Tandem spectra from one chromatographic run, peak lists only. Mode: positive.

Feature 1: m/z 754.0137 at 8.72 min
ProductMz,rel. int.
87.0449,55
117.0917,13
145.0868,11
184.8874,14
216.9218,25
226.9523,28
337.1070,64
339.1193,11
346.7897,14
359.2041,11
606.2534,13
704.4786,18
733.4872,41
733.9943,44
734.4978,15
751.1802,14
751.5181,19
754.0193,100

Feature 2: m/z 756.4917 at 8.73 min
ProductMz,rel. int.
87.0442,4
99.0779,1
226.9487,1
229.1414,3
337.1037,7
338.1051,2
345.2311,1
399.2387,1
704.4578,2
733.4868,3
733.9902,2
753.5222,1
753.9568,2
754.0146,17
754.1748,2
754.5128,12
754.8495,1
756.4944,100

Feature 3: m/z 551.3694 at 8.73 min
ProductMz,rel. int.
117.0914,2
150.1309,1
160.0932,1
175.1342,1
186.1222,5
216.9286,1
244.1608,2
273.1871,1
286.8435,2
298.3492,2
331.2187,2
339.0623,1
447.2966,1
496.8376,1
513.0521,1
545.1705,2
549.6556,2
551.3729,100

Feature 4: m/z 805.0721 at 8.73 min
ProductMz,rel. int.
101.0957,25
117.0902,65
175.1311,70
186.1236,30
206.1342,21
215.1442,73
244.1674,52
273.1882,100
331.2266,30
389.2518,43
447.2959,53
503.3189,21
505.3351,51
563.3761,52
621.4288,29
679.4596,26
737.5035,40
795.5440,34

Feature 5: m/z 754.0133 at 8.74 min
ProductMz,rel. int.
81.0304,15
87.0451,46
158.9614,11
287.1873,12
337.1022,77
338.1083,18
362.9266,14
417.2419,14
441.2941,11
703.8680,11
704.4753,13
733.4823,41
733.9946,39
734.4800,17
750.4990,28
750.8270,11
751.5143,18
754.0164,100

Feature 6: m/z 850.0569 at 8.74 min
ProductMz,rel. int.
184.8888,11
814.5634,4
815.3932,8
815.5637,100
816.0617,87
816.5659,34
817.0712,17
817.5499,4
823.2283,5

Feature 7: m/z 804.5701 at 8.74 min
ProductMz,rel. int.
81.0305,40
99.0817,36
117.0907,100
157.1044,30
175.1318,66
186.1231,84
215.1447,83
233.1732,38
244.1663,88
273.1866,59
302.2069,58
302.7107,33
331.2285,52
389.2480,37
447.2914,43
563.3795,29
737.5040,29
745.1834,29

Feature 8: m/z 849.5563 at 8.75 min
ProductMz,rel. int.
226.9508,4
748.4727,4
777.5352,5
814.5508,13
815.0693,9
815.5632,100
816.0607,84
816.5624,55
817.0600,24
817.5612,5
822.9012,4
823.2305,6
823.6004,4
846.5709,5

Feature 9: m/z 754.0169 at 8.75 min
ProductMz,rel. int.
87.0439,100
117.0898,24
203.1311,14
337.0990,24
338.1085,15
357.1905,17
591.3629,12
704.4660,16
705.4583,17
733.4882,53
733.9890,44
734.5029,14
735.0005,21
750.5119,14
750.5543,15
751.4836,15
751.5204,16
754.0149,77

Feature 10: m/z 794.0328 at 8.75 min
ProductMz,rel. int.
115.0751,15
117.0884,38
137.1061,15
158.9599,23
175.1329,32
184.8857,15
204.1556,24
226.9448,19
252.8752,14
745.1737,26
745.5106,24
756.4963,89
757.0002,75
757.4990,18
757.9895,16
791.5349,19
791.5885,15
794.0300,100

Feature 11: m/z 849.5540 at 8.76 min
ProductMz,rel. int.
184.8881,5
226.9477,4
814.5534,7
815.0574,10
815.5624,100
816.0651,94
816.5690,38
817.0635,16
822.5577,4
822.9000,5

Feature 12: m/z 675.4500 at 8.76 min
ProductMz,rel. int.
158.9610,4
184.8928,6
226.9492,8
252.8808,4
337.1005,21
338.1060,6
362.9300,5
365.1362,46
366.1485,4
371.2305,4
404.9275,5
465.3380,4
472.9045,4
537.1690,5
652.9471,4
672.9719,7
673.4760,10
675.4490,100

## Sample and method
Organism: Homo sapiens
Instrument: maXis
Preparation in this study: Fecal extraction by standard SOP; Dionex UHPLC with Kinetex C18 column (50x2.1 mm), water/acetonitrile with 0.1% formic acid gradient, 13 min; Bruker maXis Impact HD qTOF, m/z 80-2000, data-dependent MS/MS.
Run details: material: feces
Project: Danone fermentation study
